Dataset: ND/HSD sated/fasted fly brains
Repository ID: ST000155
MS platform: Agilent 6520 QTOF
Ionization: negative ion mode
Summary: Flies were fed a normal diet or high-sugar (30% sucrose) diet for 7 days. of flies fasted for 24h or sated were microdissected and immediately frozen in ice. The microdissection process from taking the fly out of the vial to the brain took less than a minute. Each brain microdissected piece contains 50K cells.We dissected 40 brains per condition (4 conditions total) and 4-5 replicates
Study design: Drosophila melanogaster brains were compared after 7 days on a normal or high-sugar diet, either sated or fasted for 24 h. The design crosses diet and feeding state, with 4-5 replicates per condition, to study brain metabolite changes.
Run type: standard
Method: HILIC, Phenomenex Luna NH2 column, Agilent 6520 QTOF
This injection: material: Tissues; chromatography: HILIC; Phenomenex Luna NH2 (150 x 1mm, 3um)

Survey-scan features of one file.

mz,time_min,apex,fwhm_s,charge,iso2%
194.933,21.31,2.6e3,5,-,-
234.920,21.33,3.2e3,29,-,-
194.937,21.61,3.5e3,31,-,-
191.020,21.65,4.1e3,14,1,-
372.970,21.65,2.3e3,15,-,-
197.040,21.66,3.6e4,11,-,-
378.991,21.66,1.7e4,11,1,10
301.014,21.66,6.0e3,10,-,-
377.993,21.66,5.4e3,11,-,-
456.968,21.66,4.0e3,13,1,20
534.942,21.66,1.9e3,14,-,-
300.015,21.66,1.9e3,10,-,-
116.026,21.68,6.2e3,10,-,-
312.901,21.76,2.2e3,11,-,-
176.930,21.80,1.4e3,8,-,-
214.914,21.81,1.9e3,109,-,-
186.977,21.81,1.6e3,10,-,-
208.935,21.90,3.2e3,85,-,-
288.910,21.95,2.1e3,86,-,-
194.934,21.96,3.1e3,9,-,-
245.956,22.18,3.8e3,10,-,-
401.910,22.20,4.6e3,12,-,-
227.945,22.20,2.8e3,10,-,-
479.887,22.20,2.4e3,14,1,24
149.968,22.20,2.3e3,12,-,-
323.933,22.21,7.2e3,11,1,14
167.978,22.21,6.4e3,11,-,-
194.938,22.21,3.0e3,17,-,-
402.908,22.21,1.4e3,12,1,-
78.960,22.23,2.4e3,9,-,-
270.880,22.28,2.2e3,18,-,-
272.882,22.43,1.6e3,102,-,-
194.936,22.51,3.5e3,24,-,-
176.931,22.53,1.4e3,69,-,-
343.996,22.55,2.1e3,75,-,-
270.882,22.70,2.9e3,48,-,-
260.919,22.78,1.6e3,68,-,-
380.905,22.81,1.6e3,91,-,-
413.826,22.81,1.4e3,19,-,-
186.975,22.90,1.6e3,30,-,-
330.903,22.91,1.4e3,42,-,-
311.903,23.11,1.5e3,89,-,-
345.008,23.18,3.8e3,13,-,-
157.124,23.26,1.6e3,40,-,-
176.930,23.30,1.6e3,42,-,-
1041.043,23.30,1.4e3,76,-,-
196.905,23.35,1.6e3,42,-,-
132.936,23.36,3.2e3,403,-,-
270.884,23.36,2.8e3,11,-,-
196.909,23.53,1.4e3,8,-,-
311.903,23.70,1.7e3,40,-,-
594.776,23.73,2.1e3,96,-,-
176.933,23.73,1.5e3,8,-,-
288.908,23.75,2.1e3,19,-,-
490.801,23.75,1.7e3,113,-,-
330.903,23.75,1.4e3,20,-,-
137.934,23.76,1.5e3,8,-,-
196.906,23.78,1.6e3,18,-,-
260.919,23.81,1.7e3,35,-,-
612.785,23.91,1.5e3,130,-,-
312.900,23.95,3.2e3,139,-,-
594.780,23.98,1.9e3,12,1,-
192.903,24.01,3.1e3,355,-,-
212.917,24.01,1.4e3,8,-,-
439.875,24.06,2.4e3,184,-,-
138.937,24.06,1.9e3,104,-,-
137.936,24.06,1.9e3,170,-,-
596.812,24.10,1.5e3,15,1,-
477.839,24.10,1.4e3,121,-,-
364.889,24.10,1.4e3,42,-,-
372.864,24.11,1.5e3,163,-,-
254.906,24.20,1.6e3,9,-,-
212.914,24.20,1.5e3,71,-,-
214.914,24.23,2.5e3,207,-,-
272.884,24.23,1.4e3,11,-,-
210.920,24.26,4.6e3,187,-,-
196.904,24.31,1.7e3,12,-,-
596.813,24.35,1.5e3,23,-,-
442.865,24.35,1.5e3,7,-,-
196.908,24.40,1.9e3,29,-,-
272.882,24.41,1.4e3,43,-,-
114.926,24.43,1.5e3,290,-,-
413.875,24.45,1.6e3,14,-,-
399.864,24.45,1.4e3,41,-,-
270.881,24.51,3.5e3,116,-,-
176.045,24.51,1.4e3,86,-,-
254.905,24.58,1.7e3,75,-,-
314.892,24.60,1.5e3,10,-,-
234.920,24.61,5.6e3,283,-,-
353.857,24.61,1.6e3,127,-,-
311.903,24.63,2.2e3,123,-,-
501.838,24.63,1.7e3,59,-,-
157.123,24.65,1.8e3,138,-,-
260.919,24.66,2.2e3,152,-,-
371.867,24.66,1.6e3,96,-,-
639.783,24.66,1.4e3,125,-,-
274.881,24.70,4.5e3,147,-,-
196.908,24.71,1.6e3,13,-,-
655.791,24.73,1.5e3,108,-,-
210.919,24.75,4.4e3,56,-,-
192.905,24.75,2.5e3,8,-,-
150.937,24.78,1.6e3,163,-,-
116.963,24.86,3.2e3,466,-,-
552.818,24.88,3.2e3,418,-,-
580.813,24.88,2.0e3,160,-,-
196.904,24.90,1.6e3,9,-,-
354.856,24.95,1.5e3,74,-,-
314.898,25.05,1.4e3,12,-,-
371.870,25.06,1.6e3,11,-,-
330.908,25.06,1.4e3,7,-,-
358.880,25.11,1.6e3,217,-,-
413.871,25.13,2.2e3,6,-,-
186.974,25.13,1.9e3,161,-,-
212.913,25.16,1.5e3,27,-,-
254.909,25.21,1.5e3,12,-,-
596.810,25.26,1.4e3,37,-,-
560.805,25.31,1.4e3,105,-,-
980.017,25.40,2.2e5,5,1,-
805.985,25.40,3.0e4,5,1,-
1040.039,25.40,1.5e4,4,1,-
982.998,25.40,4.9e3,5,1,-
705.991,25.40,4.4e3,5,1,-
880.022,25.40,2.6e3,5,1,-
691.977,25.40,1.5e3,5,-,-
330.906,25.40,1.4e3,20,-,-
119.036,25.41,1.7e4,5,1,-
194.938,25.41,4.3e3,292,-,-
966.998,25.41,2.2e3,11,-,-
477.839,25.41,1.8e3,123,-,-
1000.925,25.41,1.5e3,11,-,-
1030.017,25.41,1.4e3,5,-,-
996.010,25.41,1.4e3,15,-,-
1002.922,25.41,1.4e3,41,-,-
272.881,25.43,1.7e3,43,-,-
314.889,25.45,1.7e3,14,-,-
595.784,25.45,1.6e3,31,-,-
176.931,25.46,1.9e3,99,-,-
596.813,25.50,1.4e3,10,-,-
553.818,25.51,1.5e3,179,-,-
416.871,25.53,1.8e3,187,-,-
254.907,25.60,1.8e3,28,-,-
330.902,25.65,1.4e3,16,-,-
196.907,25.73,1.9e3,56,-,-
413.825,25.73,1.8e3,9,-,-
354.856,25.75,1.7e3,39,-,-
374.853,25.78,1.4e3,51,-,-
186.976,25.85,1.4e3,7,-,-
612.785,26.00,1.8e3,180,-,-
293.891,26.03,4.2e3,215,-,-
259.919,26.05,2.4e3,9,-,-
553.816,26.06,1.6e3,27,-,-
311.905,26.08,1.8e3,10,-,-
138.935,26.11,1.6e3,19,-,-
330.906,26.16,1.7e3,52,-,-
311.903,26.20,1.9e3,27,-,-
413.856,26.21,1.9e3,10,-,-
137.937,26.26,2.0e3,112,-,-
490.801,26.31,2.1e3,255,-,-
196.906,26.40,1.8e3,32,-,-
259.921,26.43,2.4e3,254,-,-
657.792,26.45,1.5e3,277,-,-
413.853,26.48,1.8e3,6,-,-
536.807,26.51,3.1e3,435,-,-
374.854,26.53,1.7e3,81,1,-
314.889,26.53,1.4e3,8,-,-
270.882,26.56,3.5e3,156,-,-
596.810,26.56,1.5e3,66,-,-
254.906,26.58,1.8e3,59,-,-
413.874,26.58,1.6e3,12,-,-
212.914,26.58,1.4e3,24,-,-
371.868,26.60,1.8e3,79,-,-
413.824,26.63,1.9e3,10,-,-
196.903,26.66,1.9e3,9,-,-
413.854,26.73,1.7e3,13,-,-
311.903,26.76,2.0e3,26,-,-
364.892,26.76,1.4e3,16,-,-
734.769,26.76,1.4e3,101,-,-
553.817,26.76,1.4e3,66,-,-
196.908,26.83,2.0e3,19,-,-
260.922,26.83,1.7e3,10,-,-
138.937,26.85,1.8e3,104,-,-
172.958,26.88,9.2e4,377,-,-
173.958,26.88,1.1e4,301,-,-
234.922,26.88,5.2e3,122,-,-
156.946,26.90,6.0e3,348,1,-
580.814,26.90,2.0e3,146,-,-
260.919,26.90,2.0e3,70,-,-
535.808,26.91,3.9e3,411,-,-
154.947,26.93,6.6e4,370,-,-
371.868,26.93,1.9e3,39,-,-
176.931,26.93,1.8e3,18,-,-
596.808,26.95,1.7e3,8,-,-
314.894,26.98,1.4e3,22,-,-
259.921,27.00,2.7e3,70,-,-
656.792,27.01,2.6e3,369,-,-
136.937,27.03,1.7e4,350,-,-
258.921,27.03,1.3e4,358,-,-
534.809,27.03,8.5e3,475,-,-
155.947,27.03,7.7e3,317,-,-
196.905,27.03,2.0e3,47,-,-
396.865,27.05,2.9e4,460,-,-
638.783,27.05,2.8e3,309,-,-
533.812,27.05,2.4e3,433,-,-
442.870,27.05,1.7e3,185,-,-
174.955,27.06,9.3e3,363,-,-
257.925,27.06,3.6e3,288,-,-
214.914,27.06,3.0e3,138,-,-
475.842,27.08,7.8e3,474,-,-
370.868,27.08,5.9e3,313,-,-
318.888,27.08,3.7e3,255,1,-
577.819,27.08,2.8e3,307,-,-
212.912,27.08,1.4e3,13,-,-
186.974,27.10,1.7e3,88,-,-
339.897,27.10,1.6e3,99,-,-
225.011,27.11,9.5e3,12,2,-
380.905,27.11,2.2e3,302,-,-
499.842,27.11,1.9e3,296,-,-
337.898,27.13,1.0e4,330,-,-
500.839,27.13,3.7e3,282,-,-
439.875,27.13,2.9e3,109,-,-
413.854,27.13,2.0e3,15,-,-
682.789,27.13,1.7e3,63,-,-
354.856,27.13,1.6e3,109,-,-
372.868,27.13,1.6e3,34,-,-
226.010,27.13,1.4e3,14,-,-
578.816,27.15,5.7e3,378,1,-
441.872,27.15,2.3e3,261,-,-
372.865,27.15,1.8e3,152,-,-
330.913,27.15,1.4e3,6,-,-
232.925,27.16,3.2e4,388,-,-
310.902,27.16,1.0e4,239,1,40
518.849,27.16,7.0e3,308,1,30
352.858,27.16,6.0e3,337,-,-
293.891,27.16,5.5e3,99,-,-
292.891,27.18,2.3e4,277,-,-
474.842,27.18,2.2e4,473,-,-
335.902,27.18,1.1e4,332,-,-
397.865,27.18,9.0e3,401,-,-
414.873,27.18,7.0e3,430,-,-
398.863,27.18,6.8e3,411,1,-
412.824,27.18,5.6e3,421,-,-
233.924,27.18,5.6e3,316,-,-
457.832,27.18,3.1e3,385,-,-
336.898,27.20,4.3e4,335,-,-
338.897,27.20,8.1e3,274,-,-
440.872,27.20,5.9e3,288,-,-
274.881,27.20,4.9e3,204,-,-
430.835,27.20,3.2e3,286,-,-
354.853,27.20,1.6e3,9,-,-
294.889,27.21,4.4e3,277,1,-
235.181,27.21,2.0e3,10,-,-
501.839,27.21,1.7e3,84,-,-
456.832,27.23,7.9e3,474,-,-
314.026,27.23,5.3e3,7,2,-
517.851,27.23,3.0e3,326,-,-
176.928,27.23,1.4e3,23,-,-
395.868,27.25,7.4e3,410,-,-
476.840,27.26,6.3e3,449,-,-
416.873,27.28,1.8e3,164,-,-
235.182,27.30,2.2e3,40,-,-
353.858,27.30,1.7e3,191,-,-
255.233,27.38,3.8e3,24,1,-
281.248,27.40,1.7e3,15,1,-
248.972,27.48,1.6e4,43,-,-
458.830,27.48,2.4e3,433,-,-
265.148,27.51,6.7e3,16,1,8
413.873,27.51,2.0e3,12,-,-
612.786,27.56,2.0e3,66,-,-
415.874,27.61,2.2e3,323,-,-
283.266,27.61,1.6e3,32,-,-
291.086,27.65,1.4e3,47,-,-
473.845,27.66,5.3e3,455,-,-
283.262,27.66,1.5e3,8,-,-
594.776,27.71,2.5e3,272,-,-
413.859,27.71,2.0e3,13,-,-
477.840,27.71,2.0e3,189,-,-
455.835,27.75,2.0e3,450,-,-
413.824,27.75,1.8e3,11,-,-
413.873,27.76,1.7e3,11,-,-
288.909,27.78,3.5e3,205,-,-
257.924,27.78,2.5e3,106,-,-
196.906,27.88,1.5e3,57,-,-
413.856,27.90,1.7e3,8,-,-
210.923,27.91,4.8e3,115,-,-
225.013,28.03,2.1e3,14,-,-
413.823,28.03,1.7e3,23,-,-
225.010,28.05,2.1e3,8,-,-
413.875,28.05,1.5e3,14,-,-
259.921,28.11,1.6e3,14,-,-
210.926,28.18,4.0e3,168,-,-
612.791,28.18,1.5e3,5,-,-
259.921,28.23,1.6e3,99,-,-
294.887,28.25,1.7e3,8,-,-
612.785,28.26,1.5e3,82,-,-
186.974,28.46,1.8e3,30,-,-
413.874,28.50,1.5e3,24,-,-
413.824,28.55,1.6e3,11,-,-
294.887,28.55,1.5e3,9,-,-
477.836,28.58,1.6e3,15,-,-
235.181,28.58,1.4e3,33,-,-
579.815,28.78,2.0e3,137,-,-
594.776,28.80,1.9e3,132,1,-
517.851,28.83,1.9e3,159,-,-
415.874,28.85,1.8e3,78,-,-
413.825,28.86,1.5e3,17,-,-
435.085,28.98,1.7e3,28,-,-
210.924,29.01,3.4e3,16,-,-
233.926,29.01,2.6e3,12,-,-
235.183,29.05,1.6e3,16,-,-
577.819,29.26,1.8e3,118,-,-
233.924,29.30,3.0e3,140,-,-
186.973,29.45,1.7e3,50,-,-
257.924,29.51,1.8e3,97,-,-
477.839,29.51,1.4e3,136,-,-
285.099,29.53,1.5e3,18,-,-
435.082,29.53,1.5e3,31,1,-
208.070,29.58,1.9e3,159,-,-
259.921,29.86,1.4e3,32,-,-
293.890,29.95,1.8e3,19,-,-
150.936,29.96,1.6e3,246,-,-
285.098,30.33,1.7e3,90,-,-
285.095,30.34,1.5e3,8,-,-
259.921,30.34,1.4e3,35,-,-
293.891,30.36,1.5e3,61,-,-
208.070,30.38,2.0e3,99,-,-
500.838,30.39,2.0e3,38,-,-
552.814,30.54,1.4e3,6,-,-
552.820,30.69,1.4e3,23,-,-
208.071,30.89,2.2e3,10,-,-
500.840,30.93,1.6e3,53,-,-
194.941,30.99,1.4e3,6,-,-
294.890,31.01,1.4e3,39,-,-
210.925,31.18,2.8e3,39,-,-
234.922,31.21,1.7e3,38,-,-
318.888,31.26,1.5e3,58,-,-
194.938,31.41,1.8e3,40,-,-
210.924,31.44,3.4e3,80,-,-
270.879,31.64,1.8e3,9,-,-
274.880,31.66,1.6e3,81,-,-
156.944,31.68,2.1e3,11,-,-
283.264,31.76,1.5e3,205,-,-
285.100,31.94,1.6e3,53,-,-
208.069,31.96,1.8e3,26,-,-
233.925,31.98,1.8e3,10,-,-
143.108,32.01,1.8e3,141,-,-
234.921,32.08,1.8e3,20,-,-
194.939,32.18,1.6e3,16,-,-
435.083,32.28,1.5e3,41,-,-
414.873,32.31,2.6e3,78,-,-
208.070,32.31,2.1e3,52,-,-
194.938,32.38,1.8e3,18,-,-
500.838,32.39,1.4e3,72,-,-
270.879,32.44,1.6e3,8,-,-
285.098,32.46,1.5e3,21,-,-
1002.922,32.51,1.7e3,150,-,-
285.045,32.54,1.4e3,33,-,-
270.881,32.56,1.9e3,144,-,-
312.907,32.66,1.6e3,104,-,-
285.098,32.66,1.5e3,18,-,-
194.939,32.73,1.5e3,16,-,-
968.001,32.78,1.6e3,209,-,-
435.085,32.79,1.4e3,15,-,-
208.071,32.88,1.8e3,15,-,-
285.099,32.93,1.6e3,25,-,-
233.922,33.06,1.6e3,7,-,-
194.938,33.08,1.7e3,87,-,-
274.880,33.16,1.4e3,14,-,-
234.923,33.18,1.8e3,239,-,-
208.069,33.19,2.1e3,100,-,-
288.909,33.31,2.0e3,125,-,-
398.860,33.59,1.8e3,13,-,-
352.857,33.59,1.5e3,68,-,-
414.876,33.68,2.0e3,10,-,-
210.925,33.73,2.6e3,99,-,-
370.868,33.73,1.4e3,108,-,-
310.901,33.93,1.6e3,32,-,-
414.873,33.94,2.1e3,91,-,-
283.265,34.01,1.5e3,72,-,-
194.935,34.13,1.4e3,11,-,-
285.099,34.36,1.6e3,88,-,-
312.905,34.41,1.4e3,44,-,-
194.936,34.43,1.5e3,7,-,-
473.843,34.61,1.4e3,9,-,-
310.901,34.83,1.6e3,126,-,-
997.014,34.84,1.4e3,313,-,-
473.845,35.01,1.4e3,93,-,-
338.895,35.04,1.6e3,13,-,-
312.906,35.16,1.4e3,37,-,-
132.936,35.48,1.7e3,86,-,-
194.938,35.59,2.0e3,89,-,-
283.264,35.64,1.4e3,87,-,-
414.873,35.73,1.6e3,57,1,-
288.908,35.76,1.9e3,51,-,-
156.946,35.93,1.7e3,42,-,-
194.939,36.08,1.9e3,59,-,-
285.097,36.13,1.8e3,28,-,-
285.100,36.18,1.5e3,89,-,-
247.045,36.64,1.6e3,6,-,-
171.138,36.88,1.4e3,141,-,-
194.937,36.93,1.6e3,10,-,-
